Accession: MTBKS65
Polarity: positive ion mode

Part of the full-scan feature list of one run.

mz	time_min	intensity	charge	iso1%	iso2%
609.223	2.49	1.4e3	-	-	-
304.629	2.52	2.2e3	-	-	-
541.280	2.52	2.0e3	-	-	-
1280.561	2.52	1.9e3	-	-	-
1139.575	2.52	1.8e3	-	-	-
610.653	2.52	1.2e3	-	-	-
269.948	2.55	4.9e3	-	-	-
1118.654	2.55	2.6e3	-	-	-
611.300	2.55	2.3e3	-	-	-
305.138	2.55	2.1e3	-	-	-
608.779	2.58	1.4e3	-	-	-
235.176	2.61	1.7e4	-	-	-
1124.722	2.61	1.0e4	-	-	-
1218.472	2.61	2.9e3	-	-	-
562.363	2.61	2.3e3	-	-	-
812.920	2.61	2.3e3	-	-	-
154.001	2.64	3.6e3	-	-	-
405.215	2.72	2.1e3	-	-	-
608.274	2.75	3.1e3	-	-	-
1253.533	2.75	2.1e3	-	-	-
810.476	2.75	1.9e3	-	-	-
811.902	2.78	6.6e3	-	-	-
308.997	2.78	3.6e3	-	-	-
611.277	2.78	3.0e3	-	-	-
821.390	2.78	2.7e3	-	-	-
223.486	2.78	2.6e3	-	-	-
812.380	2.78	2.2e3	-	-	-
608.266	2.80	3.1e3	-	-	-
1114.984	2.80	2.3e3	-	-	-
154.999	2.80	2.1e3	-	-	-
1217.605	2.80	2.0e3	-	-	-
312.991	2.80	1.1e3	-	-	-
835.413	2.83	2.6e3	-	-	-
642.274	2.83	2.0e3	-	-	-
1103.622	2.83	1.9e3	-	-	-
834.360	2.83	1.9e3	-	-	-
380.022	2.83	1.1e3	-	-	-
1122.547	2.86	1.9e3	-	-	-
377.035	2.86	1.3e3	-	-	-
1115.488	2.86	1.1e3	-	-	-
